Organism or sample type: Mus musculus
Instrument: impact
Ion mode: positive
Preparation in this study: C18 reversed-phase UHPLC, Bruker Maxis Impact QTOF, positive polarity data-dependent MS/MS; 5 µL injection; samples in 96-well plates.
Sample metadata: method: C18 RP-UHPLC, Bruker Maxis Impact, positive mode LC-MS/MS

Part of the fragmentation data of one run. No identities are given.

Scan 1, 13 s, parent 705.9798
peaks <- data.frame(mz = c(122.9252, 147.1184, 180.9022, 185.9570, 194.9170, 196.8769, 200.0430, 201.9334, 202.9382, 203.9314, 207.0513, 212.8555, 216.0154, 219.0266, 226.8643, 254.8633, 296.0646, 298.9959, 320.9691, 342.9509, 343.8730, 348.0103, 363.9895, 364.9057, 365.1077, 366.1062, 374.9073, 381.0794, 502.9022, 504.9155, 527.1602, 528.1591, 543.1326, 705.9874),
  RelativeIntensity = c(3, 5, 5, 6, 3, 11, 3, 100, 3, 13, 4, 4, 4, 4, 6, 3, 5, 4, 9, 3, 4, 7, 22, 4, 32, 3, 5, 8, 5, 4, 17, 4, 12, 3))

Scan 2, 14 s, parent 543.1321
peaks <- data.frame(mz = c(185.9592, 201.9334, 203.9308, 243.9438, 363.9852, 365.1055, 365.9797, 366.1094, 543.1309),
  RelativeIntensity = c(2, 45, 4, 3, 16, 100, 2, 10, 62))

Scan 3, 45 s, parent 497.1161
peaks <- data.frame(mz = c(130.0467, 136.0611, 137.0644, 159.0581, 175.0518, 177.0343, 184.0942, 197.1247, 231.0453, 261.1277, 293.1011, 335.0820, 348.0657, 428.0384, 437.1519),
  RelativeIntensity = c(7, 100, 5, 7, 4, 11, 7, 4, 8, 6, 5, 4, 19, 5, 22))

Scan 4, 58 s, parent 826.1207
peaks <- data.frame(mz = c(188.0703, 189.0728, 205.0967, 622.0281, 623.0311),
  RelativeIntensity = c(26, 4, 17, 100, 13))

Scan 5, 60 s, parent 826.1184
peaks <- data.frame(mz = c(188.0706, 205.0955, 206.1011, 540.0067, 622.0296, 623.0328, 624.0383),
  RelativeIntensity = c(28, 12, 3, 2, 100, 14, 3))

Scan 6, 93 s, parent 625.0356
peaks <- data.frame(mz = c(393.9695, 455.9867, 475.9934, 477.9891, 540.0060, 558.0159, 622.0289, 623.0320),
  RelativeIntensity = c(2, 2, 2, 4, 11, 4, 100, 18))

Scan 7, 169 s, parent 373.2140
peaks <- data.frame(mz = c(84.0431, 110.0734, 130.0506, 172.0866, 190.0991, 198.0656, 200.0810, 216.0753, 243.0870, 253.1662, 297.9878, 359.1353),
  RelativeIntensity = c(3, 2, 6, 15, 3, 6, 8, 12, 100, 5, 3, 4))

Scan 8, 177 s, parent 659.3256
peaks <- data.frame(mz = c(70.0660, 84.0808, 129.1041, 133.0614, 136.0736, 141.0993, 169.0967, 199.0696, 200.1306, 213.0864, 214.0900, 230.1139, 231.1159, 245.0763, 256.0928, 259.1033, 274.0972, 301.1428, 388.1463, 389.1509, 398.2046, 442.1602, 458.1998, 459.1870, 462.2743, 491.0933, 570.2559, 630.3647),
  RelativeIntensity = c(3, 3, 3, 9, 9, 3, 5, 4, 4, 7, 2, 100, 12, 3, 4, 7, 3, 2, 9, 2, 6, 2, 2, 11, 3, 2, 3, 5))

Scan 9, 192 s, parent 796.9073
peaks <- data.frame(mz = c(129.1011, 136.0750, 147.1130, 181.0599, 199.0719, 212.1037, 256.0873, 259.1017, 294.1803, 295.1766, 330.1413, 331.1725, 359.1740, 388.1478, 391.1997, 408.2263, 419.1812, 441.1661, 441.2082, 459.1854, 460.1741, 488.2557, 505.2788, 506.2759, 673.3682, 674.3730, 700.3643, 711.9280, 757.3901, 787.8976, 788.4053, 788.9036, 795.3357, 796.9078),
  RelativeIntensity = c(17, 9, 8, 5, 6, 15, 6, 7, 25, 5, 7, 6, 8, 14, 7, 11, 5, 6, 8, 17, 6, 9, 33, 10, 30, 8, 19, 5, 9, 6, 7, 7, 11, 100))

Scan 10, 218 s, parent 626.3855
peaks <- data.frame(mz = c(476.9934, 478.9904, 541.0085, 559.0177, 622.0267, 623.0323, 624.0338),
  RelativeIntensity = c(2, 3, 10, 4, 3, 100, 24))

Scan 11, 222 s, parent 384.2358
peaks <- data.frame(mz = c(72.0808, 156.1375, 178.1196, 183.1479, 205.1308),
  RelativeIntensity = c(5, 16, 11, 33, 100))

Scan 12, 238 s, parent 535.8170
peaks <- data.frame(mz = c(89.0604, 126.0211, 144.0745, 148.0032, 177.1109, 462.2607, 463.2732, 480.2818, 481.2775, 484.2482, 485.2528, 502.2585, 503.2643, 520.2637),
  RelativeIntensity = c(13, 28, 18, 100, 12, 22, 16, 16, 17, 16, 13, 56, 14, 22))

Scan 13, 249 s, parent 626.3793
peaks <- data.frame(mz = c(456.9890, 478.9902, 541.0057, 542.0089, 559.0211, 622.0293, 623.0319, 624.0328),
  RelativeIntensity = c(2, 4, 10, 3, 3, 3, 100, 29))

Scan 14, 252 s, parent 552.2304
peaks <- data.frame(mz = c(534.2137, 552.2286),
  RelativeIntensity = c(9, 100))

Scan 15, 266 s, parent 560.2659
peaks <- data.frame(mz = c(242.0043, 243.1709, 244.0248, 295.2452, 319.2448, 337.2505, 338.2537, 500.2114, 504.2221, 506.2318, 507.2333, 508.2150, 516.1889, 518.2290, 522.2343, 524.2393, 525.2473, 526.2369, 527.2511, 534.1978, 536.2355, 537.2394, 540.2418, 554.2380, 555.2479, 556.2450, 557.2514, 558.2389, 560.2629),
  RelativeIntensity = c(3, 3, 3, 3, 4, 15, 5, 3, 8, 19, 4, 3, 11, 3, 6, 23, 4, 4, 3, 3, 4, 4, 4, 15, 7, 4, 11, 17, 100))

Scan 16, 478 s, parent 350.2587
peaks <- data.frame(mz = c(109.1017, 112.0277, 112.9908, 121.0327, 130.9999, 149.0117, 167.0222, 223.0481, 231.1413, 239.2338, 295.1920, 313.2029, 313.2742, 314.2092, 331.2145, 332.2202, 333.2087),
  RelativeIntensity = c(11, 7, 4, 6, 23, 28, 14, 23, 4, 5, 25, 43, 4, 9, 100, 14, 4))

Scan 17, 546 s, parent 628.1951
peaks <- data.frame(mz = c(73.0466, 149.0464, 167.0539, 207.0342, 223.0638, 224.0648, 225.0418, 266.9997, 281.0484, 285.0115, 286.0130, 287.0097, 297.0836, 299.0624, 300.0630, 301.0622, 341.0182, 355.0690, 356.0694, 357.0689, 359.0316, 360.0276, 361.0238, 371.1003, 429.0788, 431.0872),
  RelativeIntensity = c(7, 12, 7, 6, 54, 15, 35, 14, 15, 36, 6, 5, 7, 59, 15, 9, 11, 100, 32, 27, 22, 7, 6, 19, 6, 5))

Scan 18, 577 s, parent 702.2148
peaks <- data.frame(mz = c(73.0483, 91.0567, 149.0447, 167.0552, 223.0629, 224.0615, 225.0399, 226.0381, 266.9996, 281.0484, 282.0594, 283.0434, 285.0101, 286.0096, 297.0811, 298.0832, 299.0617, 300.0627, 301.0579, 341.0187, 342.0176, 344.9687, 355.0686, 356.0697, 357.0672, 358.0647, 359.0279, 360.0275, 361.0279, 371.0984, 372.1068, 373.0840, 429.0891, 430.0867, 431.0684, 445.1147),
  RelativeIntensity = c(6, 7, 7, 14, 46, 17, 19, 5, 15, 15, 5, 5, 37, 6, 15, 4, 63, 15, 9, 7, 6, 4, 100, 39, 25, 5, 48, 16, 12, 22, 6, 13, 25, 10, 5, 9))

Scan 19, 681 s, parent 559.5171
peaks <- data.frame(mz = c(115.9634, 559.5169),
  RelativeIntensity = c(2, 100))
